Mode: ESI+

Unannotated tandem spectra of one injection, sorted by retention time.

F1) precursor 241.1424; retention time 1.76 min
-----
95.0488,10
107.0842,9
125.0718,9
129.0914,11
143.1050,12
181.0726,16
183.0959,11
195.1435,10
199.0262,16
205.1283,11
207.0990,13
217.0342,9
218.9775,10
222.1717,9
223.0928,10
223.1306,15
225.1059,13
241.1438,100
-----

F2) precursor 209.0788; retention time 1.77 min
-----
81.0323,6
94.0583,7
99.0452,15
109.0999,9
111.0808,6
128.0105,5
140.1081,5
141.0230,5
145.0983,6
150.0905,15
158.9754,6
162.0596,5
181.0495,6
187.0818,9
193.0531,6
193.0802,6
193.1453,6
209.0798,100
-----

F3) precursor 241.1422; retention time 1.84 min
-----
81.0696,8
107.0846,8
123.0560,9
131.0877,8
165.1250,7
168.0970,10
169.0993,9
177.0904,11
181.0164,8
195.1187,10
210.0371,11
219.0319,9
220.0588,7
223.0577,10
223.0997,16
225.1463,8
239.1203,9
241.1394,100
-----

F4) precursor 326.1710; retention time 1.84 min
-----
123.0417,7
129.0681,8
151.0435,7
153.0834,9
156.0749,7
165.0963,10
199.0138,7
213.1425,7
243.0816,9
253.1534,9
262.1572,11
280.1602,46
290.1024,9
290.1848,7
307.1574,12
309.1656,11
324.1463,8
326.1744,100
-----

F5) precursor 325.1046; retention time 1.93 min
-----
85.0282,14
127.1144,12
136.1144,10
145.0930,12
153.0517,10
172.0520,12
177.0207,10
185.0770,18
199.0614,10
223.0500,13
244.0608,15
260.0648,10
268.0721,41
269.0720,10
271.1051,18
280.1664,100
323.1502,52
323.1971,21
-----

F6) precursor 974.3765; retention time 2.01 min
-----
133.0475,7
185.0809,90
186.0831,11
194.0586,7
197.0816,7
209.0791,15
227.0914,20
281.1002,14
317.1250,31
318.1292,6
347.1367,22
479.1687,9
496.2031,73
497.2062,19
498.1507,17
501.1574,100
502.1579,11
737.2365,8
-----

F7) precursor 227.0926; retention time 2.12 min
-----
85.0263,7
95.0461,8
121.0653,8
123.0436,12
123.0791,13
125.0580,9
140.0472,16
142.0259,6
155.0713,55
173.0783,8
181.0504,97
181.0824,9
182.0497,15
205.0995,6
209.0838,19
209.1541,7
211.1302,6
227.0933,100
-----

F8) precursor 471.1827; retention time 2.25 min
-----
176.0452,2
177.0499,2
181.0542,2
207.0629,2
208.1434,2
232.0756,2
234.0878,15
235.0966,3
243.0913,4
252.0997,2
277.1032,3
283.1471,4
287.1470,2
468.2762,2
468.6785,3
469.1750,10
469.2498,2
471.1842,100
-----

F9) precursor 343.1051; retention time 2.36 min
-----
99.0431,11
123.0836,9
161.0954,10
163.0757,16
167.0719,9
176.1146,8
181.0494,100
185.0326,9
192.1005,11
199.0572,15
212.1065,13
249.0789,9
324.1804,12
324.2147,9
325.0880,15
326.0865,14
341.1661,16
341.1980,16
-----

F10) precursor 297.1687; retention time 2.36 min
-----
126.0933,16
131.0499,21
149.0578,20
163.1081,14
181.0562,16
181.0838,9
187.0767,9
189.1297,9
191.1105,22
198.1075,11
203.1079,15
205.0697,9
221.1198,15
233.0814,11
239.1296,10
245.1162,30
260.1294,11
297.1689,100
-----

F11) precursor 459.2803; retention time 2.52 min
-----
89.0579,54
131.0710,14
133.0838,100
160.0549,15
170.0681,11
177.1118,70
179.0701,12
191.0676,12
221.1391,37
260.1443,11
265.1680,29
371.2204,12
415.2642,12
441.2795,13
457.1547,14
457.2113,18
457.2426,27
459.2832,76
-----

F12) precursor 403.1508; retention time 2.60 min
-----
101.0631,5
113.0703,100
123.0406,5
133.0998,7
143.0990,5
152.0392,8
161.0500,8
167.0716,13
181.0485,6
221.0758,9
249.1120,8
252.1132,5
271.9471,7
341.1856,7
362.1919,6
375.1422,6
386.1947,6
401.2335,10
-----

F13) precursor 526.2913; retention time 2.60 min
-----
151.0383,5
154.0633,4
181.0506,100
182.0512,14
185.0806,30
189.0923,8
199.0606,9
219.1028,30
220.1071,11
237.1089,6
313.0874,4
325.0953,9
343.1027,13
526.2916,92
-----

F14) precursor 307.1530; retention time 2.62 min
-----
127.0389,5
137.0599,12
139.0718,5
143.0536,5
144.0799,5
162.0649,6
171.1001,5
178.1314,7
189.1309,7
206.0819,7
219.1301,7
225.1527,5
231.1066,5
245.1235,5
289.1178,6
289.1816,6
305.1350,8
307.1530,100
-----

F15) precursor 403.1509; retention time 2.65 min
-----
113.0698,100
159.0812,6
159.1164,6
161.0546,11
161.0862,7
167.0694,7
239.1660,8
263.1378,6
283.0943,6
285.1165,8
287.0223,8
308.1805,6
326.0934,7
329.1601,8
355.1500,7
367.1751,12
401.1700,8
401.2027,8
-----

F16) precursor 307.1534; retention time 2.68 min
-----
83.0836,6
94.0805,4
109.0287,4
121.1023,4
124.0661,6
147.0821,4
153.0899,5
156.1032,6
181.0855,4
215.0942,4
229.1916,5
237.0261,4
262.1766,4
272.1599,4
287.1251,5
290.1699,4
305.1952,5
307.1529,100
-----

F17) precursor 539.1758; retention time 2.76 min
-----
137.0604,9
151.0390,5
155.0713,6
179.0706,4
181.0495,100
182.0543,11
197.0826,19
199.0613,8
267.1569,18
293.1357,5
325.0905,10
343.1033,14
357.1396,5
375.1472,6
-----

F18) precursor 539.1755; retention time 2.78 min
-----
137.0599,18
140.0477,7
151.0407,9
163.0744,11
181.0493,100
182.0543,11
197.0792,17
267.1587,58
268.1611,15
279.1483,7
281.1329,6
286.1433,6
291.1207,11
293.1384,7
325.0953,9
327.1617,13
343.0997,24
537.1730,8
-----

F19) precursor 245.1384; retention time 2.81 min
-----
81.0689,2
83.0828,4
83.1029,1
97.0977,9
107.0852,4
125.0953,25
126.0969,4
135.0825,1
146.9945,1
153.0907,5
171.1037,17
189.1113,20
190.1146,2
211.1341,2
214.0826,1
227.1295,19
228.1367,1
245.1395,100
-----

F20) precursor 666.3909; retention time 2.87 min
-----
89.0574,8
103.0372,11
133.0874,6
177.1126,4
221.1390,4
267.1588,4
307.1511,14
309.1708,4
337.1653,4
353.1913,4
381.1910,7
383.2045,9
383.2294,5
613.3412,6
649.3626,36
649.4313,6
650.3718,9
666.3903,100
-----

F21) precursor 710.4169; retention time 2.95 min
-----
103.0381,24
133.0866,8
181.0501,10
287.1237,6
335.1573,7
337.1621,9
339.1419,11
339.1833,17
341.1570,7
351.2262,6
353.1934,12
383.1990,7
395.2047,14
411.2234,8
531.2283,6
693.3826,14
694.3908,10
710.4185,100
-----

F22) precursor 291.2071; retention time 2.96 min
-----
152.1051,8
160.0744,11
170.1180,100
171.1218,15
178.0876,57
179.0917,6
210.1511,10
291.2072,17
-----

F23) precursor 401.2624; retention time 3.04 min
-----
80.0558,14
89.0580,100
133.0847,95
155.0992,21
166.0914,16
177.1154,60
199.1269,40
221.1231,16
221.1418,32
265.1649,32
349.1976,19
362.2215,16
367.1955,15
381.2032,21
384.2371,99
384.7362,43
392.7437,19
399.2691,14
-----

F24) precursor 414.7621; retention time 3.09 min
-----
86.0925,9
87.0421,8
89.0584,100
131.0714,10
133.0853,69
155.0982,43
167.0693,23
173.0616,12
177.1129,59
181.0489,14
186.1189,11
199.1249,18
210.1172,16
221.1378,29
243.1488,15
265.1666,26
365.1938,11
406.2530,11
-----

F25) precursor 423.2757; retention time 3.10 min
-----
89.0575,42
133.0842,89
144.0793,30
155.0997,51
166.0914,37
177.1102,75
188.1040,30
199.1237,100
210.1132,33
221.1405,98
243.1505,30
265.1637,31
406.2497,98
406.7464,33
407.2501,22
414.7576,52
421.1797,22
421.2139,34
-----

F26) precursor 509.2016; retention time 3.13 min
-----
181.0495,100
182.0537,12
199.0595,7
325.0918,9
343.1037,17
-----

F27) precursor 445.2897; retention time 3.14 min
-----
89.0580,74
133.0853,100
144.0747,17
155.0984,25
166.0881,16
177.1140,87
188.1073,17
199.1247,52
210.1156,18
221.1371,60
243.1505,35
309.1919,17
428.2647,74
428.7621,34
429.2686,19
436.7686,55
437.2774,37
439.2496,21
-----

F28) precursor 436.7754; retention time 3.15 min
-----
89.0572,87
102.0678,19
133.0848,100
155.0995,59
166.0941,20
167.0699,16
177.1136,80
199.1237,82
221.1391,50
243.1473,14
265.1770,17
283.1792,17
309.1906,22
381.2276,14
418.2668,16
428.2752,21
434.2104,15
435.2218,52
-----

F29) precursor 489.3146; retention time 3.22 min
-----
87.0434,26
89.0580,86
124.0802,19
133.0852,100
177.1108,64
188.1006,38
199.1302,19
210.1186,22
221.1426,69
243.1537,22
287.1804,19
353.2145,18
472.2929,65
480.7883,25
481.3055,53
481.8065,17
483.2824,18
483.7876,17
-----

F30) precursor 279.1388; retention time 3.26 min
-----
81.0662,11
111.0783,8
115.0551,10
117.0679,9
132.0569,11
165.1271,7
170.0590,9
178.0596,10
194.0683,9
199.0696,12
211.0778,58
225.0867,21
233.0722,8
237.0882,23
238.0909,11
262.1460,8
263.1670,13
279.1394,100
-----

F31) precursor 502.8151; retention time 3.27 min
-----
87.0418,20
89.0585,72
102.0665,23
133.0854,97
134.0894,19
146.0957,14
155.0999,13
177.1121,100
178.1120,15
188.1032,26
199.1276,24
221.1393,50
243.1525,21
265.1653,32
494.2959,15
500.2596,13
500.2912,17
501.2564,45
-----

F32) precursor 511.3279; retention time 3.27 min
-----
89.0578,100
133.0873,58
154.0608,12
166.0872,16
177.1127,56
188.1018,20
199.1228,18
221.1391,50
243.1517,24
254.1456,12
265.1649,34
494.2963,54
494.8045,17
502.8170,30
503.3185,29
505.2892,30
508.3006,14
509.2657,37
-----

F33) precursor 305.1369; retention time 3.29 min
-----
135.0789,20
137.0626,14
145.0996,11
146.9803,10
155.1073,10
168.1114,15
187.1463,11
195.0754,11
218.0876,10
269.1805,11
271.1526,12
289.1472,16
289.1944,11
296.1092,10
298.8245,12
303.1562,26
303.2101,15
305.1375,100
-----

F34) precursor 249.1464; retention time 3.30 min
-----
93.0678,8
101.0199,5
101.0587,5
147.0497,6
151.0414,7
165.0357,5
168.1132,7
173.1036,5
174.0995,5
182.0706,5
191.1036,6
202.1336,8
217.1241,5
228.0432,5
232.1378,6
233.1526,8
236.1160,7
249.1473,100
-----

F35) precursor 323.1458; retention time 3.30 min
-----
107.0845,17
111.0781,9
119.0882,16
125.0959,15
150.0599,13
158.0972,11
159.0451,12
161.0707,10
208.1467,10
209.0750,9
231.1373,11
261.1960,11
306.1288,13
306.2182,10
307.2211,15
321.1305,9
321.1773,9
323.1454,100
-----

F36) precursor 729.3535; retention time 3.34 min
-----
147.0788,12
171.1046,21
180.1002,11
217.1441,53
227.1266,16
245.1381,50
249.0819,12
369.1251,12
369.2257,17
370.2260,12
380.2170,15
383.1871,15
387.2373,100
388.2426,28
405.2513,53
406.2550,21
726.4223,14
727.2529,20
-----

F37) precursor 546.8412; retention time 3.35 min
-----
89.0586,87
131.0696,18
133.0854,100
155.0997,26
166.0883,18
177.1123,81
182.0537,11
199.1249,49
210.1134,12
221.1388,64
232.1286,13
243.1536,37
265.1615,18
309.1896,18
538.8259,12
544.2390,12
544.3463,14
545.2900,32
-----

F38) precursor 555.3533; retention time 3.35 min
-----
89.0584,97
133.0848,82
166.0904,21
177.1124,63
221.1395,25
243.1513,31
276.1564,27
309.1948,23
524.8345,20
539.3300,19
546.8419,81
547.3422,67
549.3162,38
552.3140,28
553.2457,25
553.3007,45
553.3419,100
555.3482,72
-----

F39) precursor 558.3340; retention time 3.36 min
-----
89.0587,100
133.0844,83
177.1123,58
188.1062,19
199.1261,35
221.1353,28
254.1424,27
276.1553,21
329.0951,18
401.1903,18
538.3256,22
538.8247,19
546.8431,65
547.3405,59
549.8201,30
555.3533,39
555.8601,23
558.3300,44
-----

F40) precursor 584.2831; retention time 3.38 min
-----
125.0004,9
133.0862,5
150.0605,4
161.0955,6
178.1115,5
181.0484,11
184.0736,100
185.0801,7
215.0766,6
247.1344,7
265.1350,5
285.1121,4
525.2761,4
558.0167,8
581.2802,10
581.3454,34
582.3226,88
584.2855,64
-----

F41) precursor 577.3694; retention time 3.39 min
-----
89.0588,34
133.0852,100
144.0757,11
167.0656,10
177.1133,54
188.1018,17
209.0775,14
243.1529,17
254.1440,11
317.7003,13
339.1227,14
397.2454,10
560.3443,23
568.8550,51
569.3581,35
571.3303,36
575.3124,17
577.3611,48
-----

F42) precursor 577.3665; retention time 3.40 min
-----
89.0572,100
133.0861,94
149.0606,34
177.1124,64
181.0857,18
209.0843,44
221.1414,36
232.1292,20
276.1562,24
307.0962,34
339.1276,27
560.3421,19
560.8442,17
568.8608,71
569.3484,38
571.3310,22
574.3031,18
577.3658,60
-----

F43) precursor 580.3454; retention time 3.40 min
-----
89.0582,59
133.0853,83
161.0586,26
177.1114,33
184.0735,100
209.0817,98
210.1170,24
221.1361,30
339.1237,45
568.8539,46
569.3587,37
569.8555,27
571.3232,26
571.8287,36
577.3620,42
577.8649,33
578.3675,44
580.3434,48
-----

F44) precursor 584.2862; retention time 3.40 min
-----
80.0543,4
124.9971,5
131.0486,5
148.0492,4
181.0468,4
183.1033,5
184.0743,100
185.0781,7
219.1354,4
255.1645,4
267.1642,5
291.1504,4
355.1134,5
558.0246,6
581.2684,6
581.3558,20
582.3196,48
584.2808,42
-----

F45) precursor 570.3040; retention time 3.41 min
-----
89.0587,11
133.0852,19
137.0598,4
177.1118,10
184.0736,97
185.0789,10
221.1423,7
265.1665,5
353.2206,5
567.2537,6
567.3044,23
568.2842,9
568.3124,10
570.3051,100
-----

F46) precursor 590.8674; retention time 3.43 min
-----
87.0425,14
89.0578,99
131.0715,15
133.0854,100
146.0949,15
166.0900,29
177.1111,84
188.1051,15
199.1242,23
221.1386,80
243.1523,31
274.1798,29
349.1972,17
574.3547,15
582.3580,15
588.3298,27
589.3131,42
590.8664,35
-----

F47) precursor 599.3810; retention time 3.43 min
-----
89.0585,88
133.0846,47
144.0781,13
177.1125,51
188.1031,13
199.1199,14
221.1353,14
243.1597,22
254.1430,27
295.7005,13
590.8641,100
591.3824,34
591.8627,22
593.3493,37
596.3334,13
597.2965,19
597.3531,47
599.3781,46
-----

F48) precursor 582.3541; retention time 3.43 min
-----
87.0400,25
89.0578,62
108.0781,17
133.0853,100
155.0986,49
177.1105,52
184.0723,78
194.0783,18
199.1274,28
221.1387,45
243.1513,42
265.1699,26
566.3113,18
575.8378,18
579.3157,24
580.2845,21
580.3512,26
582.3508,27
-----

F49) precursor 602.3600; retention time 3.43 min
-----
89.0585,98
124.0796,37
133.0865,100
155.0973,33
166.0901,38
177.1155,75
181.0527,55
188.1020,32
221.1406,35
265.1639,31
359.1584,31
441.2860,27
590.8647,72
591.3661,50
593.3524,51
599.3816,57
599.8848,35
602.3602,82
-----

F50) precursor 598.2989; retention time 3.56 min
-----
124.9987,6
184.0742,100
595.3478,8
596.3591,6
598.2993,80
-----

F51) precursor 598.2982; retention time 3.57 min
-----
124.9999,4
184.0734,76
185.0781,5
595.3491,8
596.3312,3
598.2994,100
-----

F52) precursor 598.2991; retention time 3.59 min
-----
124.9980,6
184.0733,100
185.0774,4
595.2328,5
595.3610,9
598.2988,71
-----

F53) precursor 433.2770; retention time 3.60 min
-----
123.0795,5
125.0956,3
127.0743,7
135.1149,4
163.0763,4
171.0882,3
184.0775,3
189.1155,2
227.1305,5
287.1467,5
330.6750,2
379.2502,4
413.2300,3
417.2412,3
431.1690,2
431.2076,4
431.2498,4
433.2750,100
-----

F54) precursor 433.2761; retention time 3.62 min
-----
123.0843,5
141.0938,4
151.0807,4
169.1037,4
177.0936,5
190.1151,4
213.1058,6
249.1558,6
277.1848,5
291.1837,5
396.2493,5
399.2072,5
417.2284,7
417.2584,5
431.2023,10
431.2284,11
431.2819,7
433.2757,100
-----

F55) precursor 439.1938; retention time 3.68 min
-----
131.0755,8
153.0907,9
164.1113,7
177.0478,6
179.1037,6
180.1185,6
213.1243,6
245.1157,6
245.1525,6
250.1522,6
297.1706,6
309.1699,7
383.2185,6
419.2378,6
436.2739,8
437.2015,15
437.2828,53
439.1931,100
-----

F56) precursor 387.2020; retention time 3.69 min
-----
99.0449,18
99.0786,12
125.0965,16
147.1156,11
155.1075,14
157.0858,15
165.0926,11
171.0990,11
181.0467,11
185.1132,11
191.0589,11
193.1245,12
209.1179,11
323.0948,16
331.1973,13
335.2314,17
351.2177,20
387.1968,100
-----

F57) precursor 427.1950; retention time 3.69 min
-----
107.0861,9
123.0444,11
125.0946,11
149.0655,7
151.0389,7
155.1045,8
157.0891,6
163.1138,6
183.0905,6
209.0800,9
209.1179,8
283.1516,6
377.2294,7
393.2296,10
424.2721,6
425.2160,29
425.2542,7
427.1953,100
-----

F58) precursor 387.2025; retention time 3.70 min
-----
83.0829,14
101.0582,12
111.0789,9
125.0995,15
157.0846,11
175.0748,10
175.1021,10
183.1014,12
191.0705,16
209.1163,12
323.0953,11
333.2083,18
335.2172,13
351.2180,61
353.2066,11
355.1176,10
385.2219,12
387.1989,100
-----

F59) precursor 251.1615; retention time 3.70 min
-----
81.0676,8
127.0856,4
130.0725,5
136.0750,5
138.1233,5
153.1004,5
165.0712,5
166.0471,5
186.0665,6
187.1091,5
196.0962,12
205.1103,6
208.0591,5
215.0567,6
231.0994,6
233.1569,6
238.0573,5
251.1639,100
-----

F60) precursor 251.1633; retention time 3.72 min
-----
81.0650,8
97.0301,9
108.0931,8
125.0870,6
133.0695,9
141.0167,7
144.0082,8
149.0894,8
153.0908,7
155.0879,9
167.1045,6
168.1394,7
177.0789,7
184.0885,8
188.0817,7
234.1905,9
238.0596,7
251.1620,100
-----
